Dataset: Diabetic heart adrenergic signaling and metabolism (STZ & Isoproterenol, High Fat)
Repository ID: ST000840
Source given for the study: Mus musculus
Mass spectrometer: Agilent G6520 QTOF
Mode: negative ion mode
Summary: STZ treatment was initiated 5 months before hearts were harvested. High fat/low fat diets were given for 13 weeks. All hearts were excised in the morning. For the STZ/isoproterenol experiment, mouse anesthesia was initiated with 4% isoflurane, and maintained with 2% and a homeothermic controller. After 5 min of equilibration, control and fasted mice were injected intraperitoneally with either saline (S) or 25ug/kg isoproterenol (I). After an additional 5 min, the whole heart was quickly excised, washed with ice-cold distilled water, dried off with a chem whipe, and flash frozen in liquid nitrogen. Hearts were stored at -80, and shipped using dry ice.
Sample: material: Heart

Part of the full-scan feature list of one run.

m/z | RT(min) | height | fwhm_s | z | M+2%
314.080 | 2.11 | 1.1e3 | 16 | - | -
91.022 | 2.11 | 1.1e3 | 14 | - | -
372.068 | 2.11 | 8.8e2 | 14 | - | -
150.887 | 2.13 | 1.5e3 | 7 | - | -
470.249 | 2.13 | 1.3e3 | 11 | - | -
485.213 | 2.13 | 1.3e3 | 19 | - | -
94.926 | 2.13 | 1.2e3 | 8 | - | -
168.964 | 2.13 | 1.2e3 | 7 | - | -
312.908 | 2.13 | 1.2e3 | 3 | - | -
439.177 | 2.13 | 1.1e3 | 8 | - | -
472.245 | 2.13 | 1.0e3 | 10 | - | -
198.955 | 2.13 | 8.6e2 | 8 | - | -
425.162 | 2.13 | 7.9e2 | 8 | - | -
110.998 | 2.13 | 7.6e2 | 16 | - | -
511.233 | 2.13 | 7.0e2 | 6 | - | -
943.207 | 2.14 | 1.4e3 | 4 | - | -
278.154 | 2.14 | 1.3e3 | 23 | - | -
942.204 | 2.14 | 1.3e3 | 3 | - | -
557.240 | 2.14 | 1.2e3 | 15 | - | -
76.971 | 2.14 | 1.2e3 | 22 | - | -
469.195 | 2.14 | 1.2e3 | 14 | - | -
709.354 | 2.14 | 9.7e2 | 16 | - | -
439.286 | 2.14 | 8.1e2 | 11 | - | -
1009.450 | 2.14 | 7.4e2 | 5 | - | -
751.573 | 2.16 | 1.5e3 | 13 | 1 | 90
1089.243 | 2.16 | 1.4e3 | 8 | - | -
591.315 | 2.16 | 1.4e3 | 24 | - | -
381.260 | 2.16 | 1.3e3 | 13 | - | -
661.343 | 2.16 | 1.3e3 | 18 | - | -
569.358 | 2.16 | 1.2e3 | 7 | - | -
755.542 | 2.16 | 1.2e3 | 12 | 1 | -
747.374 | 2.16 | 1.1e3 | 4 | 1 | -
559.243 | 2.16 | 1.0e3 | 7 | - | -
815.371 | 2.16 | 7.5e2 | 6 | - | -
611.303 | 2.16 | 6.8e2 | 11 | - | -
749.590 | 2.18 | 1.3e3 | 6 | - | -
287.054 | 2.18 | 9.2e2 | 10 | - | -
863.946 | 2.18 | 8.6e2 | 15 | - | -
829.294 | 2.18 | 7.6e2 | 11 | 1 | -
655.455 | 2.19 | 1.5e3 | 11 | - | -
425.169 | 2.19 | 8.5e2 | 12 | - | -
749.363 | 2.21 | 9.3e2 | 5 | - | -
705.563 | 2.21 | 8.2e2 | 8 | - | -
745.925 | 2.23 | 1.2e3 | 17 | - | -
738.341 | 2.23 | 1.2e3 | 14 | - | -
713.422 | 2.23 | 1.2e3 | 6 | - | -
683.518 | 2.23 | 1.1e3 | 15 | - | -
673.300 | 2.23 | 7.4e2 | 11 | - | -
1161.990 | 2.23 | 6.8e2 | 28 | - | -
313.087 | 2.24 | 1.4e3 | 12 | - | -
261.058 | 2.24 | 1.2e3 | 13 | - | -
371.144 | 2.24 | 1.1e3 | 13 | - | -
938.992 | 2.26 | 1.4e3 | 18 | - | -
1122.020 | 2.26 | 1.3e3 | 24 | - | -
422.300 | 2.26 | 1.2e3 | 7 | - | -
615.897 | 2.26 | 9.9e2 | 14 | - | -
101.933 | 2.26 | 8.8e2 | 11 | - | -
421.298 | 2.26 | 8.1e2 | 13 | - | -
263.006 | 2.26 | 8.0e2 | 7 | - | -
692.967 | 2.28 | 1.1e3 | 15 | - | -
429.181 | 2.28 | 1.1e3 | 18 | - | -
824.983 | 2.28 | 9.9e2 | 18 | - | -
115.921 | 2.28 | 7.4e2 | 10 | - | -
396.104 | 2.28 | 7.3e2 | 5 | - | -
843.962 | 2.28 | 7.0e2 | 11 | - | -
369.136 | 2.29 | 9.9e2 | 12 | - | -
248.973 | 2.29 | 9.5e2 | 16 | - | -
137.892 | 2.29 | 9.0e2 | 25 | - | -
1033.987 | 2.29 | 7.2e2 | 14 | - | -
439.292 | 2.31 | 1.2e3 | 7 | - | -
516.157 | 2.31 | 1.1e3 | 17 | - | -
1019.962 | 2.31 | 1.1e3 | 17 | - | -
438.285 | 2.31 | 9.9e2 | 30 | - | -
369.131 | 2.31 | 9.7e2 | 13 | - | -
631.990 | 2.31 | 9.1e2 | 12 | - | -
656.452 | 2.31 | 7.7e2 | 14 | - | -
429.187 | 2.33 | 1.5e3 | 21 | - | -
599.246 | 2.33 | 1.4e3 | 8 | - | -
102.976 | 2.33 | 1.3e3 | 13 | - | -
427.176 | 2.33 | 1.2e3 | 20 | - | -
695.177 | 2.33 | 1.2e3 | 10 | 1 | -
1010.005 | 2.33 | 1.0e3 | 31 | - | -
960.979 | 2.33 | 7.7e2 | 11 | - | -
383.069 | 2.34 | 1.5e3 | 8 | - | -
619.277 | 2.34 | 1.5e3 | 7 | - | -
459.191 | 2.34 | 1.4e3 | 16 | - | -
579.256 | 2.34 | 1.4e3 | 6 | - | -
613.899 | 2.34 | 1.4e3 | 17 | - | -
877.948 | 2.34 | 1.2e3 | 16 | - | -
401.152 | 2.34 | 1.0e3 | 10 | - | -
385.066 | 2.34 | 1.0e3 | 6 | - | -
114.934 | 2.34 | 1.0e3 | 12 | - | -
747.366 | 2.34 | 9.7e2 | 12 | - | -
889.965 | 2.34 | 9.6e2 | 19 | - | -
547.247 | 2.34 | 9.0e2 | 18 | - | -
329.104 | 2.34 | 8.1e2 | 17 | - | -
621.294 | 2.34 | 7.4e2 | 9 | - | -
665.292 | 2.36 | 1.5e3 | 6 | - | -
545.241 | 2.36 | 1.5e3 | 13 | - | -
393.105 | 2.36 | 1.5e3 | 8 | - | -
